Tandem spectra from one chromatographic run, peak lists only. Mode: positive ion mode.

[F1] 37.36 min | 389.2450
mz,intensity
73.049,20
73.056,13
74.048,12
147.068,12
149.024,12
249.993,11
250.968,16
251.954,19
251.968,25
251.991,15
266.027,16
266.990,24
267.020,4
268.001,81
268.022,12
282.049,25
340.037,18
356.052,30
356.076,90
389.251,100

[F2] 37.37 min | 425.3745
mz,intensity
81.071,28
93.068,30
95.083,63
107.088,22
109.100,22
121.100,54
159.116,53
281.139,35
307.120,73
309.134,74
365.193,20
365.207,100
407.369,42

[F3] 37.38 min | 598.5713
mz,intensity
196.859,9
356.293,4
356.327,8
360.335,12
504.908,5
580.582,10
598.563,100

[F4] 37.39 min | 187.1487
mz,intensity
59.934,100
60.941,57
75.926,9
100.958,51
101.963,21
116.949,23

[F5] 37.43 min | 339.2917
mz,intensity
67.056,43
69.073,87
91.053,100

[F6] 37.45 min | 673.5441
mz,intensity
80.947,13
256.827,8
414.294,40
673.545,100

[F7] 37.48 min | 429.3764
mz,intensity
83.086,4
303.303,11
321.327,9
338.318,9
338.340,100
338.379,6
429.373,3

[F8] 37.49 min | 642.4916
mz,intensity
283.262,7
369.236,67
383.281,8
397.301,9
453.365,100
467.380,83
495.436,29
495.466,19
642.498,43

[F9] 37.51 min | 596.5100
mz,intensity
88.075,4
102.094,4
133.090,10
177.113,7
267.006,3
283.268,21
284.299,4
311.295,100
312.324,63
312.339,9
327.196,7
330.314,3
340.356,32
340.380,5
579.478,48
594.636,5

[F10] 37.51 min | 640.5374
mz,intensity
111.119,6
133.084,6
221.151,13
256.823,9
283.261,26
309.190,15
579.509,21
623.497,100
623.538,5
640.545,98

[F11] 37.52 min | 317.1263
mz,intensity
58.068,9
80.949,24
82.946,15
86.092,21
101.056,11
174.013,37
198.865,26
230.253,11
256.269,6
281.256,16
317.123,100

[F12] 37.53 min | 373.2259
mz,intensity
73.044,3
73.049,20
74.049,1
75.047,5
81.070,4
82.945,5
101.059,9
184.977,6
250.975,30
252.967,14
267.003,10
268.004,10
268.983,10
269.008,25
283.047,20
287.003,2
300.048,5
356.103,11
357.060,22
357.077,42
373.224,100

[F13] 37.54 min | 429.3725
mz,intensity
95.088,11
149.133,6
321.311,25
338.344,100

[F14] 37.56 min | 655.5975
mz,intensity
100.078,7
282.272,6
338.302,10
356.326,19
399.363,36
594.513,6
594.562,4
637.551,11
637.589,100
637.625,9
655.601,63

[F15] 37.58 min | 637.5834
mz,intensity
162.053,10
282.268,13
283.271,20
338.306,36
356.310,15
356.327,7
637.586,100

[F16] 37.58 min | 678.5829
mz,intensity
256.826,25
309.279,41
661.465,100

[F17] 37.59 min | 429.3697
mz,intensity
97.097,4
163.146,11
321.313,16
338.345,100

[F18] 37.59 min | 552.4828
mz,intensity
133.089,12
223.065,15
355.077,57
371.117,15
445.113,5
535.435,9
535.455,100
535.501,24

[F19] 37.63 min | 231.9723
mz,intensity
69.036,5
70.065,18
70.071,16
146.076,8
214.098,100

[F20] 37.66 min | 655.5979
mz,intensity
100.076,5
282.279,11
283.259,6
356.322,5
399.355,35
594.528,7
594.546,4
637.583,100
655.595,41

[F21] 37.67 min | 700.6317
mz,intensity
119.087,9
207.035,5
282.285,11
338.312,27
386.302,13
399.355,25
399.364,17
594.542,8
637.580,99
637.605,87
655.498,17
655.564,13
655.593,100
665.581,8
700.628,9

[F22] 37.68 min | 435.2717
mz,intensity
165.021,4
193.008,19
193.014,14
193.025,14
305.142,100

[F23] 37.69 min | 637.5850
mz,intensity
100.075,10
282.279,16
283.266,6
338.293,9
356.307,18
637.581,100

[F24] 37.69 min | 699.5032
mz,intensity
109.094,4
119.085,13
133.066,2
135.080,6
174.014,1
239.231,17
239.243,3
240.247,7
385.270,5
385.326,2
386.283,7
386.310,7
425.342,2
429.315,11
502.373,14
519.362,16
520.350,12
520.389,23
654.423,14
654.447,2
654.456,10
682.464,7
699.500,100

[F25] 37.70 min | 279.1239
mz,intensity
65.041,4
77.039,6
93.035,6
121.029,9
149.023,100
171.035,4
173.050,8
201.044,55

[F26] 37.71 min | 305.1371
mz,intensity
58.068,6
91.045,15
91.056,100
164.918,41
165.012,41
193.008,45
193.024,34
213.241,47

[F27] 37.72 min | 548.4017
mz,intensity
71.088,5
193.011,73
194.012,25
305.136,91
305.166,4
306.138,100
323.145,9
548.403,3

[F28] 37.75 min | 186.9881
mz,intensity
59.933,100
60.939,33
86.945,4
87.941,38
100.954,72
104.932,9
128.961,25

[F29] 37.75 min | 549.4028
mz,intensity
193.009,58
194.009,21
194.027,11
195.020,35
305.140,66
305.150,13
306.139,100
307.143,100
323.153,9
324.152,5

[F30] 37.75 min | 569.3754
mz,intensity
457.262,5
569.380,100

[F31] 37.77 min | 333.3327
mz,intensity
91.057,5
241.266,39
333.331,100

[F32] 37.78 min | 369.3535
mz,intensity
57.069,97
60.083,100
79.054,29

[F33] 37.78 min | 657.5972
mz,intensity
74.060,5
100.075,7
282.271,10
283.269,10
399.366,9
400.360,52
401.350,12
401.372,12
611.528,11
639.573,100
639.601,50
639.626,16

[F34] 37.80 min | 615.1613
mz,intensity
73.047,13
207.041,11
209.021,6
282.051,65
284.052,13
356.080,22
357.062,22
357.077,22
358.054,22
358.076,15
615.160,100

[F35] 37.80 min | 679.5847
mz,intensity
567.312,4
679.576,100

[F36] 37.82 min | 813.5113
mz,intensity
160.979,3
531.232,8
531.266,9
559.307,15
610.552,2
697.536,2
813.515,100

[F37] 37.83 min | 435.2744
mz,intensity
137.027,3
165.007,4
193.015,69
305.135,100

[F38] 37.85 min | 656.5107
mz,intensity
100.074,26
282.276,16
283.279,32
283.289,8
286.259,16
339.299,30
356.298,9
383.275,27
399.344,5
399.365,40
400.358,52
467.387,35
509.444,5
595.544,11
595.572,29
638.571,85
638.595,100
638.618,32

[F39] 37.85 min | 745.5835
mz,intensity
198.864,3
372.742,9
677.600,8
700.611,2
745.589,100

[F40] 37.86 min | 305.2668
mz,intensity
58.069,14
81.035,6
91.055,48
92.058,20
107.007,18
109.026,9
109.033,4
114.058,7
137.027,16
165.019,21
193.011,100
212.240,12

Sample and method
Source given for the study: vinegar
Mass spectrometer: Agilent 5977B,  TripleTOF5600
Material: commercial vinegar
Project: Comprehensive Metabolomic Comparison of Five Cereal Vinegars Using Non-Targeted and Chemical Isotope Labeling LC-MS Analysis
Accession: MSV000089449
